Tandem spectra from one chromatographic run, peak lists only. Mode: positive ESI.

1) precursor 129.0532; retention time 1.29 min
| m/z | rel. int. |
|---|---|
| 83.0548 | 188 |
| 115.5124 | 260 |
| 129.0524 | 999 |

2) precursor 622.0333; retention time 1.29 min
| m/z | rel. int. |
|---|---|
| 183.1045 | 212 |
| 227.9256 | 140 |
| 236.0329 | 34 |
| 250.9865 | 112 |
| 287.9424 | 28 |
| 288.9404 | 184 |
| 318.3488 | 34 |
| 331.9585 | 127 |
| 374.9178 | 144 |
| 401.8297 | 165 |
| 412.9628 | 146 |
| 415.9823 | 132 |
| 423.3658 | 214 |
| 455.9950 | 100 |
| 457.9285 | 68 |
| 468.0708 | 140 |
| 475.1096 | 185 |
| 476.9431 | 159 |
| 477.9951 | 134 |
| 497.9486 | 40 |
| 527.8230 | 74 |
| 590.4637 | 244 |
| 622.0242 | 999 |

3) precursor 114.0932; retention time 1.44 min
| m/z | rel. int. |
|---|---|
| 96.0820 | 91 |
| 114.0920 | 999 |

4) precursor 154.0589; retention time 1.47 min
| m/z | rel. int. |
|---|---|
| 100.9941 | 426 |
| 113.9683 | 264 |
| 117.9384 | 421 |
| 132.0427 | 739 |
| 134.9772 | 710 |
| 136.9524 | 362 |
| 154.0594 | 999 |

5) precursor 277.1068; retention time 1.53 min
| m/z | rel. int. |
|---|---|
| 136.0768 | 217 |
| 194.9121 | 266 |
| 212.9150 | 214 |
| 216.9420 | 372 |
| 229.0588 | 219 |
| 233.1337 | 237 |
| 234.9521 | 338 |
| 243.9132 | 124 |
| 248.9391 | 280 |
| 250.9488 | 245 |
| 257.2448 | 228 |
| 259.0984 | 289 |
| 277.1049 | 999 |

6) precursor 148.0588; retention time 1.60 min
| m/z | rel. int. |
|---|---|
| 114.0315 | 166 |
| 135.0500 | 287 |
| 137.0618 | 265 |
| 139.0515 | 999 |

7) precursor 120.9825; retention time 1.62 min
| m/z | rel. int. |
|---|---|
| 84.9607 | 999 |
| 84.9809 | 204 |
| 88.0208 | 252 |
| 102.9567 | 202 |
| 102.9701 | 394 |

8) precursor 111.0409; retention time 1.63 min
| m/z | rel. int. |
|---|---|
| 88.0219 | 999 |
| 99.0071 | 522 |
| 109.0084 | 146 |

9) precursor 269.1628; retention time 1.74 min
| m/z | rel. int. |
|---|---|
| 89.0581 | 166 |
| 133.0885 | 222 |
| 151.0958 | 228 |
| 157.0824 | 240 |
| 173.9315 | 289 |
| 189.1140 | 260 |
| 209.0327 | 202 |
| 223.1645 | 257 |
| 239.1550 | 368 |
| 242.8932 | 283 |
| 252.9656 | 272 |
| 253.0391 | 205 |
| 254.0918 | 105 |
| 256.0634 | 166 |
| 269.1606 | 999 |

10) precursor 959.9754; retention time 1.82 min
| m/z | rel. int. |
|---|---|
| 414.9872 | 244 |
| 562.7556 | 442 |
| 566.9318 | 374 |
| 573.5548 | 191 |
| 625.1408 | 122 |
| 639.9253 | 305 |
| 648.9070 | 114 |
| 677.9832 | 488 |
| 766.7612 | 526 |
| 801.7161 | 755 |
| 802.1594 | 999 |
| 803.8213 | 252 |
| 805.4942 | 313 |
| 807.8704 | 267 |
| 808.4978 | 244 |
| 854.1320 | 648 |
| 865.6088 | 572 |
| 957.4384 | 305 |
| 958.0171 | 259 |

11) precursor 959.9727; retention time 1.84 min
| m/z | rel. int. |
|---|---|
| 279.0851 | 51 |
| 387.9503 | 306 |
| 399.1762 | 187 |
| 681.7814 | 236 |
| 762.8863 | 123 |
| 784.6892 | 170 |
| 820.5837 | 141 |
| 825.9667 | 136 |
| 850.1770 | 59 |
| 858.6893 | 134 |
| 867.9016 | 62 |
| 881.2242 | 193 |
| 896.6495 | 136 |
| 920.7136 | 151 |
| 927.6256 | 257 |
| 942.1453 | 121 |
| 959.9647 | 999 |

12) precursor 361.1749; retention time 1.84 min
| m/z | rel. int. |
|---|---|
| 116.0698 | 195 |
| 159.0759 | 116 |
| 162.0789 | 140 |
| 179.2020 | 37 |
| 208.8806 | 35 |
| 209.0920 | 114 |
| 229.0786 | 108 |
| 255.0974 | 223 |
| 255.1690 | 171 |
| 278.8386 | 185 |
| 289.1489 | 154 |
| 298.8945 | 164 |
| 302.1224 | 205 |
| 304.0700 | 104 |
| 320.0193 | 69 |
| 327.1129 | 240 |
| 330.3647 | 35 |
| 331.2183 | 97 |
| 332.8889 | 100 |
| 335.2174 | 97 |
| 342.9822 | 104 |
| 344.1851 | 146 |
| 344.2478 | 24 |
| 345.1276 | 181 |
| 352.7932 | 197 |
| 359.2265 | 144 |
| 361.1723 | 999 |

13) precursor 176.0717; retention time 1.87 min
| m/z | rel. int. |
|---|---|
| 106.9864 | 21 |
| 132.0482 | 250 |
| 133.9792 | 96 |
| 153.0524 | 67 |
| 154.0569 | 89 |
| 156.9625 | 74 |
| 158.9715 | 78 |
| 159.9691 | 131 |
| 176.0710 | 999 |

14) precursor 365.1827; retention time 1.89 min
| m/z | rel. int. |
|---|---|
| 97.1013 | 82 |
| 151.0925 | 28 |
| 181.0950 | 77 |
| 250.1236 | 66 |
| 272.0358 | 81 |
| 273.1259 | 48 |
| 302.1376 | 86 |
| 304.1351 | 83 |
| 314.1050 | 42 |
| 338.7921 | 18 |
| 363.1943 | 86 |
| 365.1817 | 999 |

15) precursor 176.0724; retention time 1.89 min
| m/z | rel. int. |
|---|---|
| 106.9637 | 73 |
| 107.0036 | 78 |
| 116.9782 | 47 |
| 124.9758 | 106 |
| 124.9995 | 66 |
| 133.9841 | 112 |
| 140.9719 | 65 |
| 154.0559 | 253 |
| 154.1401 | 14 |
| 156.9633 | 102 |
| 158.0142 | 120 |
| 159.9767 | 120 |
| 176.0713 | 999 |

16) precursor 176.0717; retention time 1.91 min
| m/z | rel. int. |
|---|---|
| 95.0243 | 34 |
| 132.0462 | 78 |
| 140.9577 | 54 |
| 141.1567 | 29 |
| 141.9559 | 75 |
| 153.9539 | 80 |
| 154.0598 | 146 |
| 156.9647 | 99 |
| 157.9676 | 82 |
| 176.0692 | 999 |

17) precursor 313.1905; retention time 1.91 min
| m/z | rel. int. |
|---|---|
| 90.0580 | 151 |
| 93.0467 | 189 |
| 101.0603 | 153 |
| 133.0852 | 310 |
| 145.0906 | 185 |
| 177.1129 | 387 |
| 195.0825 | 133 |
| 195.1252 | 301 |
| 228.1226 | 97 |
| 280.1029 | 189 |
| 295.0671 | 252 |
| 299.9067 | 261 |
| 300.9043 | 160 |
| 311.2063 | 130 |
| 311.2501 | 185 |
| 313.1917 | 999 |

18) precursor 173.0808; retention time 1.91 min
| m/z | rel. int. |
|---|---|
| 151.9379 | 173 |
| 156.9772 | 252 |
| 157.1205 | 184 |
| 173.0785 | 999 |

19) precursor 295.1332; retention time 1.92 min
| m/z | rel. int. |
|---|---|
| 107.0475 | 180 |
| 120.0780 | 535 |
| 166.0874 | 999 |
| 172.0796 | 118 |
| 180.1277 | 171 |
| 186.9798 | 177 |
| 191.0270 | 221 |
| 230.9321 | 160 |
| 235.0990 | 116 |
| 249.0768 | 156 |
| 250.9364 | 250 |
| 252.9340 | 112 |
| 275.9231 | 156 |
| 279.1482 | 142 |
| 290.8928 | 173 |
| 293.1319 | 182 |
| 295.1307 | 922 |

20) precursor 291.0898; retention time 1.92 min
| m/z | rel. int. |
|---|---|
| 123.0417 | 209 |
| 139.0392 | 999 |
| 159.0420 | 282 |
| 179.0714 | 302 |
| 188.0759 | 217 |
| 189.1544 | 82 |
| 203.0769 | 234 |
| 205.0946 | 265 |
| 207.0635 | 435 |
| 208.0672 | 206 |
| 215.9689 | 299 |
| 228.1214 | 203 |
| 249.0829 | 322 |
| 249.1458 | 310 |
| 253.9320 | 203 |
| 257.2235 | 271 |
| 273.9229 | 158 |
| 274.0862 | 150 |
| 275.0912 | 262 |
| 289.1204 | 339 |
| 291.0915 | 649 |

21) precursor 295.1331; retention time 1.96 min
| m/z | rel. int. |
|---|---|
| 120.0802 | 999 |
| 166.0897 | 999 |
| 167.0928 | 271 |
| 186.0903 | 498 |
| 204.0983 | 202 |
| 217.9088 | 170 |
| 249.1533 | 148 |
| 250.1681 | 167 |
| 258.9648 | 302 |
| 278.0995 | 224 |
| 279.1541 | 189 |
| 281.0978 | 41 |
| 295.1340 | 482 |

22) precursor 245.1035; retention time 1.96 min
| m/z | rel. int. |
|---|---|
| 95.0495 | 206 |
| 132.0165 | 272 |
| 209.9222 | 120 |
| 227.0327 | 206 |
| 227.2019 | 191 |
| 229.0126 | 284 |
| 229.1682 | 152 |
| 245.1012 | 999 |

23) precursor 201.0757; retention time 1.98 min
| m/z | rel. int. |
|---|---|
| 89.0612 | 150 |
| 112.1137 | 153 |
| 141.9574 | 105 |
| 159.9666 | 119 |
| 167.0146 | 59 |
| 173.0115 | 92 |
| 183.1799 | 186 |
| 194.9934 | 81 |
| 201.0768 | 999 |

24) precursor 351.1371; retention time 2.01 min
| m/z | rel. int. |
|---|---|
| 124.0418 | 122 |
| 133.0385 | 134 |
| 191.0662 | 107 |
| 218.0159 | 140 |
| 248.1598 | 146 |
| 255.0414 | 209 |
| 262.9151 | 53 |
| 264.0772 | 140 |
| 270.8452 | 197 |
| 289.0612 | 109 |
| 289.0799 | 122 |
| 305.3208 | 39 |
| 306.1096 | 150 |
| 307.0988 | 99 |
| 313.8864 | 132 |
| 314.0305 | 195 |
| 314.1711 | 172 |
| 331.2200 | 144 |
| 332.8862 | 146 |
| 336.2863 | 113 |
| 349.0799 | 107 |
| 349.1840 | 109 |
| 351.1389 | 999 |

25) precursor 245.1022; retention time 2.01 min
| m/z | rel. int. |
|---|---|
| 86.0965 | 491 |
| 191.0271 | 358 |
| 214.0697 | 159 |
| 227.9416 | 274 |
| 234.9363 | 211 |
| 245.1031 | 999 |

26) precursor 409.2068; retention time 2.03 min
| m/z | rel. int. |
|---|---|
| 209.1129 | 72 |
| 218.9995 | 55 |
| 298.8387 | 10 |
| 311.9110 | 45 |
| 351.3615 | 71 |
| 359.2503 | 93 |
| 360.2100 | 25 |
| 370.8888 | 44 |
| 373.0854 | 62 |
| 386.1495 | 85 |
| 390.8873 | 61 |
| 391.0193 | 53 |
| 393.0496 | 60 |
| 407.1928 | 34 |
| 407.2805 | 59 |
| 409.2043 | 999 |

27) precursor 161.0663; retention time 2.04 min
| m/z | rel. int. |
|---|---|
| 84.9634 | 22 |
| 97.9706 | 14 |
| 98.9701 | 12 |
| 113.9629 | 15 |
| 117.0405 | 31 |
| 118.0369 | 22 |
| 119.0012 | 38 |
| 125.9857 | 22 |
| 126.0445 | 19 |
| 139.0541 | 161 |
| 143.9979 | 54 |
| 145.0161 | 14 |
| 146.0204 | 20 |
| 148.0611 | 73 |
| 161.0654 | 999 |

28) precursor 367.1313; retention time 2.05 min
| m/z | rel. int. |
|---|---|
| 120.0791 | 17 |
| 189.0423 | 68 |
| 190.0454 | 18 |
| 191.0869 | 10 |
| 207.0546 | 49 |
| 225.0681 | 20 |
| 233.0711 | 159 |
| 234.0758 | 29 |
| 251.0854 | 80 |
| 252.0809 | 25 |
| 253.9861 | 10 |
| 256.0789 | 24 |
| 265.0602 | 23 |
| 277.0955 | 134 |
| 278.0009 | 14 |
| 278.0960 | 52 |
| 290.9522 | 12 |
| 296.1058 | 22 |
| 296.8625 | 19 |
| 315.8741 | 15 |
| 321.1229 | 999 |
| 321.1850 | 16 |
| 322.1311 | 131 |
| 323.1342 | 16 |
| 324.1364 | 27 |
| 331.2152 | 18 |
| 365.1741 | 46 |
| 367.1349 | 34 |

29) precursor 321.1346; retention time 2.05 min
| m/z | rel. int. |
|---|---|
| 95.0830 | 22 |
| 103.9382 | 29 |
| 119.0458 | 8 |
| 121.0641 | 24 |
| 136.0773 | 28 |
| 137.0825 | 36 |
| 154.9987 | 22 |
| 155.0605 | 8 |
| 164.0654 | 22 |
| 187.0567 | 16 |
| 207.0504 | 30 |
| 221.0159 | 18 |
| 223.0120 | 20 |
| 233.9337 | 32 |
| 250.1141 | 18 |
| 255.8764 | 25 |
| 269.9258 | 32 |
| 295.1072 | 20 |
| 304.0436 | 23 |
| 313.1129 | 30 |
| 318.9826 | 17 |
| 319.1348 | 66 |
| 321.1308 | 999 |

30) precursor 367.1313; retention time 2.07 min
| m/z | rel. int. |
|---|---|
| 99.0796 | 19 |
| 139.0514 | 13 |
| 158.0767 | 11 |
| 159.0360 | 17 |
| 163.0288 | 22 |
| 171.0650 | 15 |
| 189.0455 | 54 |
| 193.1378 | 11 |
| 207.0535 | 58 |
| 208.0577 | 20 |
| 215.0691 | 25 |
| 233.0342 | 17 |
| 233.0698 | 100 |
| 234.0787 | 12 |
| 251.0828 | 118 |
| 259.0812 | 13 |
| 277.0966 | 207 |
| 278.0977 | 40 |
| 283.1756 | 13 |
| 284.0907 | 14 |
| 295.1069 | 46 |
| 319.1037 | 28 |
| 321.1229 | 999 |
| 322.1284 | 119 |
| 323.1273 | 18 |
| 339.0951 | 17 |
| 350.8752 | 15 |
| 365.1457 | 12 |

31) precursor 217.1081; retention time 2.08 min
| m/z | rel. int. |
|---|---|
| 157.0492 | 397 |
| 157.0801 | 999 |
| 178.0915 | 328 |
| 180.9478 | 370 |
| 200.1269 | 687 |
| 207.1538 | 328 |
| 212.9227 | 227 |

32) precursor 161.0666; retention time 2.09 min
| m/z | rel. int. |
|---|---|
| 84.9675 | 12 |
| 89.0599 | 12 |
| 98.9799 | 11 |
| 100.9912 | 17 |
| 113.0376 | 44 |
| 115.0830 | 20 |
| 117.0373 | 44 |
| 118.0312 | 20 |
| 119.0010 | 23 |
| 126.0459 | 88 |
| 135.0519 | 34 |
| 137.0116 | 12 |
| 139.0516 | 389 |
| 139.1771 | 14 |
| 140.0534 | 16 |
| 141.1357 | 8 |
| 145.0182 | 48 |
| 146.0392 | 15 |
| 148.0599 | 80 |
| 153.0640 | 24 |
| 155.0167 | 17 |
| 161.0648 | 999 |

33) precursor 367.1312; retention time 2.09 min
| m/z | rel. int. |
|---|---|
| 114.0557 | 16 |
| 149.1153 | 17 |
| 157.0639 | 21 |
| 168.9440 | 25 |
| 186.0901 | 16 |
| 187.0256 | 19 |
| 189.0491 | 61 |
| 190.0542 | 15 |
| 207.0564 | 96 |
| 225.0636 | 27 |
| 233.0699 | 159 |
| 251.0814 | 66 |
| 251.1952 | 15 |
| 252.0832 | 45 |
| 259.0872 | 29 |
| 277.0982 | 227 |
| 278.0982 | 28 |
| 279.1053 | 15 |
| 279.1641 | 16 |
| 295.1043 | 25 |
| 313.8803 | 20 |
| 316.8977 | 17 |
| 320.8909 | 17 |
| 321.1235 | 999 |
| 322.1281 | 159 |
| 323.1305 | 22 |
| 363.1740 | 18 |
| 367.1309 | 36 |

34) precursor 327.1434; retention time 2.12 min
| m/z | rel. int. |
|---|---|
| 121.0070 | 79 |
| 147.0188 | 32 |
| 149.0600 | 79 |
| 161.0675 | 90 |
| 175.0690 | 97 |
| 193.0619 | 128 |
| 196.0635 | 37 |
| 219.0746 | 127 |
| 219.1601 | 55 |
| 263.1141 | 79 |
| 280.1732 | 231 |
| 283.1669 | 58 |
| 283.2099 | 41 |
| 284.1766 | 54 |
| 303.1938 | 67 |
| 303.2852 | 50 |
| 307.1343 | 999 |
| 307.1883 | 44 |
| 308.1409 | 187 |
| 309.1436 | 64 |
| 310.1426 | 74 |
| 311.1178 | 63 |
| 325.1200 | 20 |
| 327.1397 | 432 |

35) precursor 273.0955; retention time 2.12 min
| m/z | rel. int. |
|---|---|
| 113.0223 | 122 |
| 157.0654 | 142 |
| 167.0631 | 185 |
| 205.0478 | 110 |
| 217.0936 | 87 |
| 217.9393 | 77 |
| 224.9114 | 176 |
| 229.0730 | 145 |
| 236.9036 | 90 |
| 242.1351 | 111 |
| 242.9261 | 166 |
| 256.8824 | 130 |
| 257.0409 | 158 |
| 257.2488 | 35 |
| 271.1543 | 163 |
| 273.0959 | 999 |

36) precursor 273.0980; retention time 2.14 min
| m/z | rel. int. |
|---|---|
| 116.0715 | 354 |
| 138.0482 | 120 |
| 157.0548 | 328 |
| 191.1427 | 354 |
| 205.9758 | 55 |
| 209.0996 | 211 |
| 214.1078 | 237 |
| 230.0105 | 244 |
| 233.0696 | 354 |
| 234.9455 | 324 |
| 243.0561 | 153 |
| 254.8745 | 273 |
| 254.9110 | 314 |
| 273.0968 | 999 |

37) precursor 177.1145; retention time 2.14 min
| m/z | rel. int. |
|---|---|
| 133.9759 | 291 |
| 139.9678 | 985 |
| 159.9658 | 999 |

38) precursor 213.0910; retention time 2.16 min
| m/z | rel. int. |
|---|---|
| 145.0546 | 309 |
| 154.9529 | 269 |
| 160.0580 | 827 |
| 163.0266 | 185 |
| 164.0134 | 101 |
| 189.9770 | 135 |
| 207.0539 | 130 |
| 213.0916 | 999 |

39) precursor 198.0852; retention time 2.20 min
| m/z | rel. int. |
|---|---|
| 86.0944 | 15 |
| 100.9984 | 23 |
| 132.0406 | 47 |
| 135.0785 | 24 |
| 145.0145 | 26 |
| 145.0524 | 20 |
| 148.0554 | 28 |
| 151.0374 | 26 |
| 152.0623 | 42 |
| 154.0557 | 172 |
| 167.0637 | 50 |
| 176.0744 | 178 |
| 177.0667 | 27 |
| 181.1171 | 15 |
| 182.1049 | 30 |
| 189.0444 | 83 |
| 190.0411 | 37 |
| 192.9983 | 16 |
| 198.0822 | 999 |

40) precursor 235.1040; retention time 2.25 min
| m/z | rel. int. |
|---|---|
| 106.9374 | 16 |
| 138.0973 | 85 |
| 154.0570 | 113 |
| 167.0652 | 76 |
| 169.0610 | 110 |
| 175.0803 | 19 |
| 182.0691 | 460 |
| 184.0762 | 58 |
| 184.0958 | 62 |
| 186.0469 | 70 |
| 191.0534 | 99 |
| 191.0723 | 120 |
| 191.9410 | 105 |
| 207.0547 | 64 |
| 208.0607 | 104 |
| 208.0871 | 79 |
| 209.0741 | 41 |
| 213.0905 | 110 |
| 215.0298 | 50 |
| 219.0213 | 60 |
| 219.0501 | 125 |
| 219.0851 | 105 |
| 221.0427 | 58 |
| 225.0622 | 67 |
| 235.1057 | 999 |

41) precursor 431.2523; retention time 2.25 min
| m/z | rel. int. |
|---|---|
| 101.0699 | 166 |
| 169.0435 | 150 |
| 187.1441 | 102 |
| 207.1210 | 408 |
| 228.1336 | 93 |
| 246.0368 | 187 |
| 294.1503 | 32 |
| 313.0938 | 98 |
| 325.1937 | 150 |
| 347.0317 | 83 |
| 369.0362 | 80 |
| 374.8009 | 149 |
| 387.8354 | 208 |
| 395.1487 | 91 |
| 412.9263 | 203 |
| 413.2218 | 102 |
| 418.9518 | 21 |
| 429.2607 | 117 |
| 431.2502 | 999 |

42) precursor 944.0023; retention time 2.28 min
| m/z | rel. int. |
|---|---|
| 187.9444 | 94 |
| 249.8103 | 25 |
| 357.2134 | 65 |
| 395.8984 | 95 |
| 518.7757 | 52 |
| 565.9601 | 43 |
| 659.8177 | 107 |
| 706.5343 | 132 |
| 713.6555 | 70 |
| 720.3774 | 97 |
| 728.3290 | 21 |
| 750.4224 | 25 |
| 780.8602 | 102 |
| 787.9294 | 88 |
| 849.3453 | 71 |
| 923.0023 | 43 |
| 943.9944 | 999 |

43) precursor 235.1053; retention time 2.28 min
| m/z | rel. int. |
|---|---|
| 145.0482 | 215 |
| 153.0512 | 246 |
| 160.0596 | 281 |
| 177.0677 | 139 |
| 182.0719 | 364 |
| 183.0825 | 125 |
| 191.0543 | 52 |
| 207.0574 | 383 |
| 212.9751 | 154 |
| 225.0636 | 177 |
| 235.1031 | 999 |

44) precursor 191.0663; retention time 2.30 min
| m/z | rel. int. |
|---|---|
| 84.9579 | 229 |
| 115.0796 | 220 |
| 138.0347 | 510 |
| 139.0522 | 208 |
| 147.0368 | 712 |
| 167.9547 | 196 |
| 169.0528 | 66 |
| 173.0149 | 48 |
| 174.9723 | 323 |
| 178.9978 | 691 |
| 189.0407 | 157 |
| 191.0672 | 999 |

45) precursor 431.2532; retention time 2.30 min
| m/z | rel. int. |
|---|---|
| 89.0616 | 93 |
| 101.0600 | 109 |
| 101.1115 | 33 |
| 133.0861 | 54 |
| 163.1047 | 96 |
| 185.0796 | 148 |
| 225.1324 | 70 |
| 225.2522 | 17 |
| 261.1309 | 76 |
| 270.1584 | 45 |
| 302.1390 | 97 |
| 304.9193 | 80 |
| 309.9061 | 68 |
| 318.0002 | 25 |
| 332.8592 | 54 |
| 333.0347 | 69 |
| 333.1850 | 92 |
| 343.1918 | 14 |
| 343.3359 | 18 |
| 374.9825 | 48 |
| 383.1258 | 77 |
| 395.0509 | 69 |
| 402.1521 | 57 |
| 409.0905 | 76 |
| 415.1334 | 45 |
| 429.6574 | 59 |
| 431.2491 | 999 |

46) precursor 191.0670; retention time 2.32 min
| m/z | rel. int. |
|---|---|
| 118.9987 | 463 |
| 133.9272 | 325 |
| 136.9392 | 268 |
| 138.0352 | 548 |
| 146.0362 | 390 |
| 174.9756 | 252 |
| 191.0663 | 999 |

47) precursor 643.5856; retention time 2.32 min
| m/z | rel. int. |
|---|---|
| 173.1487 | 88 |
| 183.0782 | 999 |
| 208.0674 | 75 |
| 208.1434 | 81 |
| 278.1009 | 74 |
| 303.8861 | 59 |
| 424.6927 | 23 |
| 424.8928 | 123 |
| 433.2051 | 94 |
| 446.8664 | 139 |
| 467.7625 | 120 |
| 488.9580 | 126 |
| 501.9116 | 192 |
| 511.9516 | 47 |
| 518.1466 | 69 |
| 521.1843 | 47 |
| 529.7873 | 69 |
| 540.7085 | 80 |
| 560.1921 | 94 |
| 613.5259 | 53 |
| 620.2549 | 61 |

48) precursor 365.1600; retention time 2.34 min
| m/z | rel. int. |
|---|---|
| 86.0965 | 285 |
| 167.0723 | 161 |
| 220.0943 | 205 |
| 276.8659 | 189 |
| 277.0327 | 257 |
| 279.1212 | 220 |
| 290.3224 | 67 |
| 295.9086 | 161 |
| 304.9769 | 172 |
| 312.0000 | 233 |
| 328.0988 | 46 |
| 328.7509 | 24 |
| 332.9693 | 139 |
| 357.9060 | 196 |
| 359.2550 | 122 |
| 363.1608 | 908 |
| 363.1991 | 120 |
| 363.2858 | 52 |
| 365.1582 | 999 |

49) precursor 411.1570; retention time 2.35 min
| m/z | rel. int. |
|---|---|
| 189.0411 | 309 |
| 192.9569 | 304 |
| 207.0437 | 493 |
| 233.0700 | 230 |
| 235.1022 | 400 |
| 249.1319 | 304 |
| 266.9444 | 345 |
| 277.0992 | 281 |
| 295.0874 | 364 |
| 321.1142 | 110 |
| 322.9512 | 124 |
| 338.9066 | 516 |
| 353.0626 | 506 |
| 358.9619 | 249 |
| 362.9839 | 359 |
| 365.1526 | 999 |
| 366.1632 | 309 |
| 367.3533 | 368 |
| 368.2223 | 281 |
| 368.9009 | 502 |
| 370.8087 | 244 |
| 388.8853 | 396 |
| 391.1982 | 207 |
| 393.1028 | 51 |
| 396.2745 | 276 |
| 409.1997 | 967 |

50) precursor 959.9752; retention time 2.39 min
| m/z | rel. int. |
|---|---|
| 149.1036 | 64 |
| 219.1026 | 255 |
| 515.0179 | 266 |
| 573.6376 | 60 |
| 577.9574 | 110 |
| 612.8041 | 142 |
| 645.0431 | 234 |
| 657.9774 | 220 |
| 753.0309 | 251 |
| 754.0981 | 220 |
| 755.3206 | 39 |
| 756.3629 | 142 |
| 784.6827 | 312 |
| 797.9536 | 234 |
| 814.1623 | 259 |
| 851.7112 | 191 |
| 904.3323 | 251 |
| 912.1382 | 170 |
| 922.4054 | 142 |
| 950.4558 | 216 |
| 957.9875 | 337 |
| 959.9665 | 999 |

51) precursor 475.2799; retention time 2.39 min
| m/z | rel. int. |
|---|---|
| 87.0411 | 125 |
| 89.0604 | 172 |
| 99.0360 | 124 |
| 119.0748 | 129 |
| 133.0923 | 112 |
| 158.9671 | 135 |
| 187.0952 | 107 |
| 189.1095 | 124 |
| 199.0860 | 129 |
| 209.0655 | 167 |
| 233.1258 | 181 |
| 269.1574 | 172 |
| 285.0452 | 174 |
| 290.1666 | 137 |
| 313.1852 | 199 |
| 318.0800 | 151 |
| 324.8559 | 199 |
| 328.3225 | 132 |
| 331.4112 | 169 |
| 353.1874 | 110 |
| 385.9088 | 211 |
| 397.1512 | 104 |
| 428.1291 | 107 |
| 429.2977 | 107 |
| 430.2933 | 105 |
| 439.1898 | 109 |
| 472.9863 | 109 |
| 475.2827 | 999 |

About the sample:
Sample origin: Homo sapiens
Mass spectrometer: maXis
Preparation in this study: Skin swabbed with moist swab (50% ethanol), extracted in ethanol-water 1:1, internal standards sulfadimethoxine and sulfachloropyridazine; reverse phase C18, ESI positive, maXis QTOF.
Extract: ethanol-water 1:1
Method: C18 reverse phase, ESI positive, maXis
Clinical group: healthy
Material: facial skin swab
Project: Shiseido skin samples
Keywords: skin, beauty products
MassIVE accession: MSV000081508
